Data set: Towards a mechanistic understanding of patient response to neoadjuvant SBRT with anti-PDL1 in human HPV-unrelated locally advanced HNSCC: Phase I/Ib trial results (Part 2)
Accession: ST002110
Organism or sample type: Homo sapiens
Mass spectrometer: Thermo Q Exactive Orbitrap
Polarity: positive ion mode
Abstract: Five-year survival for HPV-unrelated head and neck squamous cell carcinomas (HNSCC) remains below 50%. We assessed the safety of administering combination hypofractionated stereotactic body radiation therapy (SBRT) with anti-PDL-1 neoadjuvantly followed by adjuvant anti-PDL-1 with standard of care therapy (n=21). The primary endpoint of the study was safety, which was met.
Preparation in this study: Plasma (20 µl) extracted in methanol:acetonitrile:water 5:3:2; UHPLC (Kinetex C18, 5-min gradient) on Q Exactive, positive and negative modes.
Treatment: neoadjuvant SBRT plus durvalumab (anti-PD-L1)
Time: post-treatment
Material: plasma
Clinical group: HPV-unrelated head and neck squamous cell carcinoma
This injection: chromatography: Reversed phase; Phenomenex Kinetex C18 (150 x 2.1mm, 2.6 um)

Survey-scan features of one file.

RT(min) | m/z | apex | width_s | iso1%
3.75 | 310.912 | 7.5e3 | 1 | -
3.75 | 453.333 | 7.4e3 | 3 | -
3.75 | 420.885 | 7.4e3 | 1 | -
3.75 | 840.525 | 7.3e3 | 8 | 59
3.75 | 247.884 | 6.7e3 | 1 | -
3.75 | 112.896 | 6.7e3 | 2 | -
3.75 | 872.538 | 6.6e3 | 2 | -
3.75 | 79.990 | 6.5e3 | 2 | -
3.75 | 225.915 | 6.2e3 | 2 | -
3.75 | 137.096 | 6.1e3 | 3 | -
3.75 | 178.881 | 6.1e3 | 2 | -
3.75 | 252.195 | 6.1e3 | 3 | -
3.75 | 802.535 | 6.1e3 | 3 | -
3.75 | 311.126 | 6.0e3 | 2 | -
3.75 | 344.866 | 5.8e3 | 2 | -
3.75 | 250.177 | 5.8e3 | 14 | -
3.75 | 128.107 | 5.7e3 | 3 | -
3.75 | 222.868 | 5.5e3 | 2 | -
3.75 | 222.862 | 5.5e3 | 3 | -
3.75 | 708.263 | 5.4e3 | 1 | -
3.75 | 318.845 | 5.3e3 | 2 | -
3.75 | 224.865 | 5.3e3 | 2 | -
3.75 | 123.091 | 5.0e3 | 4 | -
3.75 | 132.987 | 5.0e3 | 3 | -
3.75 | 301.900 | 4.5e3 | 2 | -
3.75 | 790.535 | 4.5e3 | 6 | -
3.75 | 210.888 | 4.4e3 | 3 | -
3.75 | 155.154 | 4.3e3 | 3 | -
3.75 | 851.558 | 4.3e3 | 2 | -
3.75 | 562.326 | 4.3e3 | 3 | -
3.75 | 244.960 | 4.2e3 | 4 | -
3.75 | 178.159 | 4.0e3 | 4 | -
3.75 | 164.143 | 3.9e3 | 4 | -
3.75 | 113.107 | 3.9e3 | 3 | -
3.75 | 333.837 | 3.8e3 | 2 | -
3.75 | 137.948 | 3.7e3 | 3 | -
3.75 | 770.508 | 3.7e3 | 2 | -
3.75 | 863.512 | 3.6e3 | 4 | -
3.75 | 746.509 | 3.5e3 | 7 | -
3.75 | 749.529 | 3.5e3 | 3 | -
3.75 | 886.510 | 3.2e3 | 4 | -
3.75 | 201.939 | 3.0e3 | 3 | -
3.75 | 610.308 | 2.9e3 | 3 | -
3.76 | 100.112 | 7.9e4 | 2 | -
3.76 | 808.582 | 7.7e4 | 3 | 52
3.76 | 304.299 | 7.3e4 | 1 | 25
3.76 | 804.551 | 6.5e4 | 3 | 48
3.76 | 140.068 | 5.5e4 | 2 | -
3.76 | 332.331 | 4.0e4 | 1 | 23
3.76 | 258.279 | 3.3e4 | 2 | -
3.76 | 284.331 | 2.5e4 | 2 | 23
3.76 | 542.321 | 2.2e4 | 4 | -
3.76 | 828.551 | 2.1e4 | 3 | 64
3.76 | 547.356 | 1.8e4 | 8 | 17
3.76 | 256.299 | 1.5e4 | 2 | -
3.76 | 125.082 | 1.0e4 | 4 | -
3.76 | 94.065 | 1.0e4 | 1 | -
3.76 | 326.378 | 1.0e4 | 2 | -
3.76 | 768.552 | 7.5e3 | 2 | 57
3.76 | 785.652 | 6.7e3 | 2 | -
3.76 | 360.362 | 6.4e3 | 4 | -
3.76 | 781.556 | 6.3e3 | 2 | -
3.76 | 750.542 | 5.6e3 | 2 | -
3.76 | 504.305 | 5.6e3 | 3 | -
3.76 | 568.337 | 5.4e3 | 6 | -
3.76 | 757.556 | 4.8e3 | 2 | -
3.76 | 753.587 | 3.6e3 | 6 | -
3.76 | 117.139 | 3.3e4 | 1 | -
3.76 | 249.915 | 1.5e4 | 1 | -
3.76 | 367.991 | 8.4e3 | 2 | -
3.79 | 203.021 | 4.0e5 | 5 | -
3.79 | 208.039 | 3.9e5 | 4 | -
3.79 | 94.545 | 3.2e5 | 4 | -
3.79 | 221.994 | 3.1e5 | 5 | -
3.79 | 354.931 | 2.8e5 | 5 | -
3.79 | 82.537 | 2.7e5 | 4 | -
3.79 | 180.044 | 2.4e5 | 4 | -
3.79 | 341.923 | 2.0e5 | 5 | -
3.79 | 94.547 | 2.0e5 | 6 | -
3.79 | 675.543 | 1.8e5 | 4 | -
3.79 | 73.532 | 1.8e5 | 5 | -
3.79 | 482.323 | 1.7e5 | 3 | -
3.79 | 186.000 | 1.5e5 | 2 | -
3.79 | 219.033 | 1.4e5 | 2 | -
3.79 | 340.905 | 1.3e5 | 4 | -
3.79 | 189.489 | 1.2e5 | 1 | -
3.80 | 225.972 | 3.9e5 | 4 | -
3.80 | 331.675 | 3.6e5 | 4 | 50
3.80 | 287.632 | 3.5e5 | 3 | -
3.80 | 204.020 | 3.4e5 | 3 | -
3.80 | 116.517 | 3.4e5 | 4 | -
3.80 | 182.962 | 3.3e5 | 5 | -
3.80 | 288.633 | 2.7e5 | 3 | -
3.80 | 810.600 | 2.6e5 | 4 | 53
3.80 | 161.995 | 2.2e5 | 2 | -
3.80 | 130.035 | 2.0e5 | 6 | -
3.80 | 103.011 | 1.9e5 | 5 | -
3.80 | 298.145 | 1.9e5 | 3 | -
3.80 | 104.030 | 1.9e5 | 4 | -
3.80 | 701.559 | 1.8e5 | 3 | -
3.80 | 546.354 | 1.7e5 | 5 | -
3.80 | 328.878 | 1.7e5 | 3 | -
3.80 | 114.516 | 1.7e5 | 2 | -
3.80 | 108.961 | 1.6e5 | 10 | -
3.80 | 240.099 | 1.6e5 | 3 | -
3.80 | 314.158 | 1.6e5 | 3 | -
3.80 | 812.613 | 1.3e5 | 3 | -
3.80 | 187.997 | 1.2e5 | 2 | -
3.80 | 227.969 | 1.2e5 | 2 | -
3.80 | 731.605 | 1.2e5 | 4 | -
3.80 | 137.964 | 1.1e5 | 2 | -
3.80 | 141.921 | 1.1e5 | 1 | -
3.80 | 130.958 | 9.7e4 | 3 | -
3.80 | 806.569 | 2.5e5 | 5 | 58
3.80 | 123.049 | 2.1e5 | 4 | -
3.80 | 330.877 | 2.1e5 | 5 | -
3.80 | 122.964 | 1.8e5 | 3 | -
3.80 | 146.989 | 1.6e5 | 4 | -
3.80 | 81.996 | 1.2e5 | 2 | -
3.80 | 117.015 | 1.1e5 | 4 | -
3.81 | 407.755 | 3.9e5 | 2 | 50
3.81 | 420.763 | 3.5e5 | 4 | 35
3.81 | 317.659 | 2.8e5 | 4 | -
3.81 | 343.924 | 2.0e5 | 6 | -
3.81 | 104.955 | 2.0e5 | 3 | -
3.81 | 123.532 | 2.0e5 | 9 | -
3.81 | 108.523 | 1.9e5 | 5 | -
3.81 | 386.748 | 1.6e5 | 2 | -
3.81 | 332.672 | 1.6e5 | 3 | -
3.81 | 179.991 | 1.6e5 | 15 | -
3.81 | 125.963 | 1.5e5 | 4 | -
3.81 | 142.967 | 1.3e5 | 9 | -
3.81 | 139.924 | 1.3e5 | 2 | -
3.81 | 430.747 | 1.3e5 | 3 | -
3.81 | 125.954 | 1.1e5 | 5 | -
3.81 | 184.073 | 1.0e5 | 2 | -
3.81 | 544.339 | 1.0e5 | 3 | -
3.81 | 419.748 | 1.0e5 | 3 | -
3.81 | 214.014 | 1.6e5 | 4 | -
3.82 | 129.524 | 1.6e5 | 8 | -
3.82 | 167.986 | 3.5e5 | 6 | -
3.82 | 129.536 | 3.4e5 | 3 | -
3.82 | 86.559 | 3.0e5 | 2 | -
3.82 | 302.019 | 2.9e5 | 4 | -
3.82 | 138.541 | 2.4e5 | 3 | -
3.82 | 151.005 | 2.3e5 | 4 | -
3.82 | 131.021 | 2.2e5 | 6 | -
3.82 | 418.747 | 2.0e5 | 3 | -
3.82 | 141.952 | 2.0e5 | 4 | -
3.82 | 184.010 | 1.8e5 | 7 | -
3.82 | 123.955 | 1.7e5 | 7 | -
3.82 | 92.006 | 1.7e5 | 3 | -
3.82 | 151.996 | 1.4e5 | 5 | -
3.82 | 422.263 | 1.2e5 | 4 | -
3.83 | 344.014 | 3.8e5 | 6 | -
3.83 | 522.355 | 3.4e5 | 3 | 35
3.83 | 297.645 | 3.2e5 | 3 | -
3.83 | 121.958 | 2.7e5 | 7 | -
3.83 | 173.030 | 2.1e5 | 9 | -
3.83 | 131.023 | 2.0e5 | 3 | -
3.83 | 176.991 | 1.8e5 | 5 | -
3.83 | 342.015 | 1.6e5 | 4 | -
3.83 | 193.999 | 1.6e5 | 16 | -
3.83 | 117.024 | 1.3e5 | 6 | -
3.83 | 333.913 | 3.5e5 | 16 | -
3.83 | 193.977 | 3.3e5 | 4 | -
3.83 | 527.003 | 3.2e5 | 4 | -
3.83 | 104.008 | 2.9e5 | 2 | -
3.83 | 152.047 | 2.4e5 | 6 | -
3.83 | 70.991 | 2.4e5 | 8 | -
3.83 | 519.958 | 2.1e5 | 6 | -
3.83 | 95.060 | 1.8e5 | 12 | -
3.83 | 95.003 | 1.8e5 | 5 | -
3.83 | 344.922 | 1.7e5 | 5 | -
3.83 | 315.929 | 1.6e5 | 10 | -
3.83 | 338.907 | 1.5e5 | 16 | -
3.83 | 125.956 | 1.3e5 | 10 | -
3.83 | 288.641 | 1.3e5 | 3 | -
3.83 | 445.968 | 1.2e5 | 4 | -
3.84 | 102.128 | 3.4e5 | 5 | -
3.84 | 92.503 | 3.2e5 | 10 | -
3.84 | 184.018 | 2.8e5 | 7 | -
3.84 | 133.930 | 2.0e5 | 3 | -
3.84 | 145.954 | 1.9e5 | 5 | -
3.84 | 150.988 | 1.7e5 | 6 | -
3.84 | 103.955 | 1.6e5 | 15 | -
3.84 | 193.006 | 1.4e5 | 13 | -
3.84 | 108.525 | 1.4e5 | 5 | -
3.84 | 521.955 | 1.0e5 | 3 | -
3.85 | 145.980 | 3.9e5 | 12 | -
3.85 | 526.008 | 2.8e5 | 4 | -
3.85 | 166.004 | 2.8e5 | 19 | -
3.85 | 325.881 | 2.3e5 | 3 | -
3.85 | 191.982 | 2.3e5 | 12 | -
3.85 | 339.908 | 2.2e5 | 5 | -
3.85 | 230.005 | 2.1e5 | 4 | -
3.85 | 204.011 | 2.1e5 | 5 | -
3.85 | 289.132 | 2.0e5 | 4 | -
3.85 | 488.960 | 2.0e5 | 3 | -
3.85 | 223.014 | 1.8e5 | 7 | -
3.85 | 125.964 | 1.8e5 | 3 | -
3.85 | 305.017 | 1.7e5 | 10 | -
3.85 | 529.004 | 1.7e5 | 2 | -
3.85 | 153.139 | 1.6e5 | 8 | -
3.85 | 329.879 | 1.6e5 | 3 | -
3.85 | 206.008 | 1.5e5 | 3 | -
3.85 | 194.096 | 1.5e5 | 7 | -
3.85 | 380.255 | 1.3e5 | 4 | -
3.85 | 184.013 | 2.7e5 | 5 | -
3.85 | 528.006 | 2.4e5 | 4 | -
3.85 | 134.032 | 1.9e5 | 7 | -
3.85 | 442.970 | 1.3e5 | 3 | -
3.85 | 79.042 | 1.3e5 | 9 | -
3.86 | 195.978 | 8.5e4 | 7 | -
3.86 | 121.023 | 3.0e5 | 5 | -
3.86 | 134.928 | 2.0e5 | 6 | -
3.86 | 92.006 | 1.7e5 | 2 | -
3.86 | 108.517 | 1.7e5 | 3 | -
3.86 | 314.853 | 1.4e5 | 4 | -
3.87 | 381.985 | 1.4e5 | 4 | -
3.87 | 344.853 | 1.1e5 | 3 | -
3.87 | 305.824 | 9.5e4 | 2 | -
3.88 | 169.983 | 1.0e5 | 4 | -
3.88 | 329.030 | 8.0e4 | 3 | -
3.88 | 209.024 | 7.7e4 | 3 | -
3.89 | 323.884 | 4.0e5 | 5 | -
3.89 | 81.045 | 3.0e5 | 17 | -
3.89 | 286.906 | 2.3e5 | 5 | -
3.89 | 229.011 | 1.6e5 | 11 | -
3.89 | 244.997 | 1.4e5 | 9 | -
3.89 | 367.991 | 1.4e5 | 7 | -
3.89 | 329.879 | 1.4e5 | 1 | -
3.89 | 78.999 | 1.2e5 | 3 | -
3.89 | 92.037 | 8.3e4 | 3 | -
3.89 | 243.002 | 3.1e5 | 9 | -
3.89 | 203.971 | 2.9e5 | 9 | -
3.89 | 125.964 | 1.6e5 | 2 | -
3.90 | 133.063 | 8.8e4 | 2 | -
3.90 | 92.005 | 1.1e5 | 3 | -
3.90 | 177.087 | 9.3e4 | 4 | -
3.91 | 81.520 | 3.1e5 | 4 | -
3.91 | 202.973 | 4.0e5 | 9 | -
3.91 | 202.010 | 2.3e5 | 13 | -
3.91 | 244.000 | 2.2e5 | 9 | -
3.91 | 328.878 | 1.7e5 | 8 | -
3.91 | 187.981 | 1.4e5 | 4 | -
3.91 | 109.989 | 1.1e5 | 3 | -
3.92 | 241.001 | 3.0e5 | 6 | -
3.92 | 311.856 | 2.4e5 | 10 | -
3.92 | 119.523 | 2.2e5 | 5 | -
3.92 | 213.147 | 1.1e5 | 3 | -
3.92 | 241.883 | 2.0e5 | 9 | -
3.92 | 89.002 | 1.3e5 | 9 | -
3.93 | 72.937 | 2.9e5 | 4 | -
3.93 | 325.937 | 2.7e5 | 10 | -
3.93 | 145.985 | 2.6e5 | 9 | -
3.93 | 336.909 | 2.5e5 | 7 | -
3.93 | 92.006 | 1.6e5 | 3 | -
3.93 | 89.011 | 1.5e5 | 3 | -
3.93 | 105.963 | 1.5e5 | 15 | -
3.93 | 131.024 | 1.4e5 | 6 | -
3.93 | 335.909 | 1.3e5 | 6 | -
3.93 | 293.999 | 1.2e5 | 3 | -
3.93 | 237.954 | 7.6e4 | 2 | -
3.93 | 159.983 | 7.3e4 | 3 | -
3.93 | 313.853 | 2.8e5 | 2 | -
3.93 | 166.999 | 2.5e5 | 9 | -
3.93 | 326.937 | 2.2e5 | 6 | -
3.93 | 96.515 | 1.7e5 | 15 | -
3.93 | 277.859 | 1.7e5 | 5 | -
3.93 | 168.994 | 1.3e5 | 12 | -
3.93 | 517.958 | 1.2e5 | 4 | -
3.93 | 150.988 | 1.1e5 | 10 | -
3.93 | 87.509 | 1.0e5 | 5 | -
3.93 | 490.997 | 9.1e4 | 9 | -
3.94 | 222.016 | 4.0e5 | 7 | -
3.94 | 173.956 | 3.5e5 | 5 | -
3.94 | 308.857 | 3.1e5 | 8 | -
3.94 | 322.883 | 2.9e5 | 6 | -
3.94 | 133.927 | 2.9e5 | 7 | -
3.94 | 129.959 | 2.8e5 | 8 | -
3.94 | 310.855 | 2.6e5 | 7 | -
3.94 | 193.989 | 2.5e5 | 9 | -
3.94 | 142.959 | 1.8e5 | 9 | -
3.94 | 316.891 | 1.7e5 | 8 | -
3.94 | 189.489 | 1.7e5 | 4 | -
3.94 | 175.511 | 1.7e5 | 12 | -
3.94 | 312.854 | 1.7e5 | 7 | -
3.94 | 178.026 | 1.5e5 | 5 | -
3.94 | 330.876 | 1.4e5 | 4 | -
3.94 | 67.996 | 1.3e5 | 8 | -
3.94 | 122.964 | 1.2e5 | 6 | -
3.94 | 529.005 | 1.1e5 | 3 | -
3.94 | 102.055 | 7.8e4 | 3 | -
3.95 | 161.494 | 3.5e5 | 10 | -
3.95 | 193.504 | 3.3e5 | 4 | -
3.95 | 135.992 | 3.0e5 | 15 | -
3.95 | 326.880 | 2.4e5 | 4 | -
3.95 | 280.915 | 2.3e5 | 6 | -
3.95 | 327.918 | 1.9e5 | 8 | -
3.95 | 190.967 | 1.8e5 | 4 | -
3.95 | 275.938 | 1.0e5 | 10 | -
3.95 | 254.915 | 9.5e4 | 3 | -
3.95 | 250.941 | 9.2e4 | 6 | -
3.95 | 151.950 | 3.1e5 | 14 | -
3.95 | 159.986 | 2.6e5 | 15 | -
3.95 | 289.889 | 2.4e5 | 8 | -
3.95 | 283.910 | 2.3e5 | 5 | -
3.95 | 140.962 | 2.2e5 | 10 | -
3.95 | 125.964 | 2.1e5 | 5 | -
3.95 | 198.007 | 1.7e5 | 7 | -
3.95 | 484.964 | 1.6e5 | 3 | -
3.95 | 102.066 | 1.4e5 | 8 | -
3.95 | 100.932 | 8.9e4 | 4 | -
3.96 | 139.963 | 3.3e5 | 9 | -
3.96 | 167.982 | 2.0e5 | 3 | -
3.96 | 332.911 | 1.7e5 | 12 | -
3.96 | 119.957 | 1.5e5 | 15 | -
3.96 | 212.012 | 1.1e5 | 11 | -
3.96 | 285.893 | 9.8e4 | 6 | -
3.96 | 125.038 | 7.8e4 | 3 | -
3.96 | 313.928 | 2.9e5 | 3 | -
3.96 | 129.536 | 2.5e5 | 2 | -
3.96 | 90.005 | 2.5e5 | 7 | -
3.96 | 145.035 | 2.2e5 | 21 | -
3.96 | 187.984 | 2.0e5 | 14 | -
3.96 | 201.991 | 1.9e5 | 10 | -
3.96 | 242.022 | 1.4e5 | 8 | -
3.96 | 313.469 | 1.4e5 | 2 | -
3.96 | 340.905 | 1.4e5 | 5 | -
3.96 | 160.004 | 1.1e5 | 3 | -
3.97 | 125.972 | 3.3e5 | 17 | -
3.97 | 197.037 | 2.4e5 | 8 | -
3.97 | 114.518 | 1.9e5 | 3 | -
3.97 | 442.971 | 1.9e5 | 6 | -
3.97 | 326.920 | 3.1e5 | 8 | -
3.97 | 319.889 | 1.8e5 | 7 | -
3.97 | 107.517 | 1.4e5 | 11 | -
3.97 | 165.994 | 1.3e5 | 13 | -
3.97 | 115.979 | 1.1e5 | 9 | -
3.97 | 317.889 | 8.4e4 | 3 | -
3.98 | 169.006 | 1.5e5 | 11 | -
3.98 | 184.485 | 1.1e5 | 9 | -
3.98 | 205.045 | 6.2e4 | 1 | -
3.99 | 72.937 | 3.6e5 | 4 | -
3.99 | 127.967 | 3.2e5 | 22 | -
3.99 | 147.984 | 1.2e5 | 4 | -
3.99 | 92.006 | 1.1e5 | 2 | -
3.99 | 187.981 | 1.0e5 | 7 | -
3.99 | 95.973 | 1.0e5 | 5 | -
3.99 | 96.011 | 6.4e4 | 5 | -
4.00 | 99.010 | 3.5e5 | 7 | -
4.00 | 299.912 | 2.7e5 | 10 | -
4.00 | 125.956 | 1.2e5 | 9 | -
4.00 | 112.956 | 9.8e4 | 10 | -
4.00 | 114.961 | 9.1e4 | 8 | -
4.00 | 247.943 | 2.9e5 | 6 | -
4.00 | 196.993 | 2.6e5 | 17 | -
4.00 | 147.970 | 2.4e5 | 9 | -
4.00 | 168.484 | 2.0e5 | 9 | -
4.00 | 295.896 | 1.4e5 | 16 | -
4.00 | 101.011 | 1.1e5 | 7 | -
4.00 | 179.506 | 1.0e5 | 3 | -
4.00 | 170.981 | 1.0e5 | 10 | -
4.00 | 246.861 | 8.5e4 | 4 | -
4.00 | 124.978 | 8.2e4 | 8 | -
4.00 | 342.015 | 6.9e4 | 4 | -
4.00 | 238.004 | 6.6e4 | 11 | -
4.00 | 166.476 | 6.0e4 | 6 | -
4.00 | 147.994 | 5.7e4 | 3 | -
4.01 | 304.891 | 3.5e5 | 9 | -
4.01 | 294.862 | 2.7e5 | 14 | -
4.01 | 202.509 | 2.4e5 | 3 | -
4.01 | 188.512 | 1.5e5 | 7 | -
4.01 | 92.006 | 1.3e5 | 2 | -
4.01 | 102.066 | 1.1e5 | 5 | -
4.01 | 151.980 | 1.0e5 | 2 | -
4.01 | 129.954 | 9.8e4 | 4 | -
4.01 | 316.927 | 8.6e4 | 5 | -
4.01 | 303.900 | 8.5e4 | 4 | -
4.01 | 129.952 | 8.3e4 | 16 | -
4.01 | 288.891 | 7.8e4 | 4 | -
4.01 | 162.993 | 6.5e4 | 6 | -
4.01 | 87.004 | 1.8e5 | 7 | -
4.01 | 94.545 | 1.3e5 | 5 | -
4.02 | 81.520 | 2.3e5 | 12 | -
4.02 | 243.497 | 1.8e5 | 4 | -
4.02 | 73.532 | 1.4e5 | 3 | -
4.02 | 224.996 | 6.7e4 | 3 | -
4.02 | 125.964 | 2.4e5 | 17 | -
4.03 | 252.070 | 3.9e5 | 12 | -
4.03 | 203.971 | 6.8e4 | 5 | -
4.03 | 183.985 | 3.8e5 | 1 | -
4.03 | 197.001 | 3.3e5 | 10 | -
4.03 | 126.955 | 2.6e5 | 17 | -
4.03 | 234.956 | 1.9e5 | 9 | -
4.03 | 170.985 | 1.3e5 | 8 | -
4.03 | 235.973 | 1.3e5 | 5 | -
4.03 | 267.901 | 1.3e5 | 6 | -
4.03 | 229.011 | 1.2e5 | 9 | -
